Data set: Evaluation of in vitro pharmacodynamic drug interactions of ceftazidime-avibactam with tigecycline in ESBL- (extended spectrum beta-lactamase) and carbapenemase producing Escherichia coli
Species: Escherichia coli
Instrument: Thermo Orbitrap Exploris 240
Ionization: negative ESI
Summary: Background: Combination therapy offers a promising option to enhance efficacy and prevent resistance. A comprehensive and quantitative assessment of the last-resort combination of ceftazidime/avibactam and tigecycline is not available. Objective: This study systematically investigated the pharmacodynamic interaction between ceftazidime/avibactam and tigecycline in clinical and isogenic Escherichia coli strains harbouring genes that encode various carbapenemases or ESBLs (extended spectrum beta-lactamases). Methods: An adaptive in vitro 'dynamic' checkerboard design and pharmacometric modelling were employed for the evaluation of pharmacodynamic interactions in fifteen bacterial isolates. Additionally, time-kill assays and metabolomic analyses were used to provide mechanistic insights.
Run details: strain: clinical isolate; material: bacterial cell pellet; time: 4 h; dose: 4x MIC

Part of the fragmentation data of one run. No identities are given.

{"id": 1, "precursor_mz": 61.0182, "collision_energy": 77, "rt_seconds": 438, "mzs": [61.0182], "intensities": [1000]}

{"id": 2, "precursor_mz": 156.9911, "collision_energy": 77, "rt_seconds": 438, "mzs": [51.9737, 59.0140, 144.9893], "intensities": [33, 1000, 36]}

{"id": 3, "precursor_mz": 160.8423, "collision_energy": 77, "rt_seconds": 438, "mzs": [49.9831, 61.0750, 97.0791, 160.8425], "intensities": [26, 28, 27, 1000]}

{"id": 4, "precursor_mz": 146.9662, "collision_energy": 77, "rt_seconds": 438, "mzs": [45.9935, 55.4990, 61.9885, 69.2167, 69.8918, 120.1820], "intensities": [64, 22, 1000, 21, 21, 21]}

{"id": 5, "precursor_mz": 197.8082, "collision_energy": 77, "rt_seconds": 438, "mzs": [61.9885, 160.8425, 162.8394, 197.8082], "intensities": [225, 366, 1000, 475]}

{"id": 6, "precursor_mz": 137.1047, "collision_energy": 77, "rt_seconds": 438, "mzs": [46.9424, 94.9811, 99.9262, 137.1048], "intensities": [29, 38, 73, 1000]}

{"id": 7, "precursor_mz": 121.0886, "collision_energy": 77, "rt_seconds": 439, "mzs": [120.0006, 121.0298, 121.0397, 121.0887], "intensities": [18, 59, 16, 1000]}

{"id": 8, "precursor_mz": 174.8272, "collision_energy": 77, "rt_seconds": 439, "mzs": [43.4634, 49.8394, 54.1323, 86.4054, 94.2132, 98.5994, 101.1378, 174.8282], "intensities": [11, 12, 13, 14, 12, 13, 13, 1000]}

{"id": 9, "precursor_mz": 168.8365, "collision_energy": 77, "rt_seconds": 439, "mzs": [57.0183, 168.8366], "intensities": [6, 1000]}

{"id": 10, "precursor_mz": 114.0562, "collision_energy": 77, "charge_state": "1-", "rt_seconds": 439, "mzs": [68.0508, 114.0563], "intensities": [12, 1000]}

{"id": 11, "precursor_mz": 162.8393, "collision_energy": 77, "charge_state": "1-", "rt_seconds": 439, "mzs": [56.9793, 79.9102, 162.8395], "intensities": [11, 10, 1000]}

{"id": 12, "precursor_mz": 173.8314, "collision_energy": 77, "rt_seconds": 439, "mzs": [44.8619, 76.3400, 110.3662, 116.8342, 135.5983, 173.8310], "intensities": [77, 58, 62, 64, 60, 1000]}

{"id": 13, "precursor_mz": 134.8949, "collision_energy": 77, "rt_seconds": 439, "mzs": [50.0179, 99.9259, 134.8948], "intensities": [9, 136, 1000]}

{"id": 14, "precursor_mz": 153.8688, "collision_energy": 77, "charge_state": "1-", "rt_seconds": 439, "mzs": [47.9996, 54.8304, 112.1239, 153.8689], "intensities": [372, 32, 30, 1000]}

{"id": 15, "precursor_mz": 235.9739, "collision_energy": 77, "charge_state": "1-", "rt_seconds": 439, "mzs": [59.0139, 123.4331, 180.0966], "intensities": [1000, 57, 63]}

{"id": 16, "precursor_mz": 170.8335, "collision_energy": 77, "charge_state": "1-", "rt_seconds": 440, "mzs": [170.8335], "intensities": [1000]}

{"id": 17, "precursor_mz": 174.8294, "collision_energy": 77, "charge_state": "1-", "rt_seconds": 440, "mzs": [53.9835, 174.8283], "intensities": [6, 1000]}

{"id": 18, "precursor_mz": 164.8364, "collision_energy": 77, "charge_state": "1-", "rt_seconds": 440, "mzs": [50.4119, 61.0931, 69.3044, 85.1473, 87.6409, 91.9167], "intensities": [813, 937, 888, 986, 1000, 928]}

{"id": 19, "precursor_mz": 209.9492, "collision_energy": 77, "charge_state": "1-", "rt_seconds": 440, "mzs": [61.9885, 209.9495], "intensities": [1000, 149]}

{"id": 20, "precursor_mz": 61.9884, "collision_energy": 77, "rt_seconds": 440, "mzs": [45.9936, 61.9885], "intensities": [68, 1000]}

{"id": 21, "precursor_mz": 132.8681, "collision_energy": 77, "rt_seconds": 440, "mzs": [132.8681, 132.8868, 132.9005], "intensities": [1000, 190, 71]}

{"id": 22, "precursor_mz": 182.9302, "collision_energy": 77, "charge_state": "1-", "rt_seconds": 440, "mzs": [45.9936, 61.9885, 182.9304], "intensities": [32, 1000, 271]}

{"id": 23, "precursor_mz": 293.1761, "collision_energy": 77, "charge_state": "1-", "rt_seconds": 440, "mzs": [71.0142, 192.1166, 220.1474, 221.1550, 236.1058], "intensities": [55, 51, 495, 1000, 608]}

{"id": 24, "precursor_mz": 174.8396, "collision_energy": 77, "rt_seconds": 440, "mzs": [46.0751, 64.8881, 73.9853], "intensities": [978, 918, 1000]}

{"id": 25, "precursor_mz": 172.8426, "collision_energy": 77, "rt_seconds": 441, "mzs": [87.9148, 110.1173, 125.5210], "intensities": [898, 992, 1000]}

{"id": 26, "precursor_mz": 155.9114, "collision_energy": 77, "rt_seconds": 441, "mzs": [45.9935, 61.9885, 155.9115], "intensities": [31, 1000, 327]}

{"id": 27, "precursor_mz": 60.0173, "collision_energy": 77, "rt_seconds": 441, "mzs": [60.0173], "intensities": [1000]}

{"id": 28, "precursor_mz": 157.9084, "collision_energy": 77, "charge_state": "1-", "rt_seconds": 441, "mzs": [45.9935, 61.9885, 157.9085], "intensities": [35, 1000, 363]}

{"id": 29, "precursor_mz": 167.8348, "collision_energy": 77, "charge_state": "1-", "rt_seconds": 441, "mzs": [51.0639, 132.8681, 151.1092, 167.8348], "intensities": [45, 282, 36, 1000]}

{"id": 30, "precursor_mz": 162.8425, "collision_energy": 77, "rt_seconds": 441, "mzs": [118.9935, 162.8403], "intensities": [6, 1000]}

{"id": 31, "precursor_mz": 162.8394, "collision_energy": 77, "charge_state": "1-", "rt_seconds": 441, "mzs": [47.8777, 50.1804, 82.5765, 123.1040, 129.5083, 129.9564, 139.8818], "intensities": [926, 877, 932, 923, 1000, 861, 837]}

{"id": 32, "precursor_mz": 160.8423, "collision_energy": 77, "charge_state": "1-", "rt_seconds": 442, "mzs": [61.9885, 89.9091, 116.9289, 144.8893, 160.8425], "intensities": [26, 6, 7, 6, 1000]}

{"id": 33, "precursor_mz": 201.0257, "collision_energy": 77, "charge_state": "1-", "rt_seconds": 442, "mzs": [59.0140, 157.0359, 201.0263], "intensities": [1000, 61, 49]}

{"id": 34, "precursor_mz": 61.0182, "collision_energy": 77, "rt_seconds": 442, "mzs": [43.0031, 49.9439, 49.9469, 51.9867, 61.0182], "intensities": [5, 7, 5, 5, 1000]}

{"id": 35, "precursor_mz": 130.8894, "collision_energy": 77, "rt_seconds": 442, "mzs": [57.0194, 104.1441, 130.8896], "intensities": [5, 7, 1000]}

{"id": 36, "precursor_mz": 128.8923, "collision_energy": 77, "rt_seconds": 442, "mzs": [56.0602, 67.9917, 128.8924], "intensities": [5, 5, 1000]}

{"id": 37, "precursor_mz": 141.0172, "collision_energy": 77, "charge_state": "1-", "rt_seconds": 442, "mzs": [59.0140], "intensities": [1000]}

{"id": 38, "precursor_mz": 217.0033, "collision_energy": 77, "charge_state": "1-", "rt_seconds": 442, "mzs": [59.0139, 129.5711, 174.9930, 217.0042], "intensities": [1000, 26, 271, 71]}

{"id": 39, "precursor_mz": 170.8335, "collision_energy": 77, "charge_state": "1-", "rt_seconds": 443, "mzs": [170.8336], "intensities": [1000]}

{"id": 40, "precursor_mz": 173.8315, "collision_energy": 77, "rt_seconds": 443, "mzs": [41.4195, 55.4941, 66.7321, 135.2195, 136.8633, 155.9465, 162.3413, 173.8310], "intensities": [102, 101, 113, 114, 108, 135, 116, 1000]}
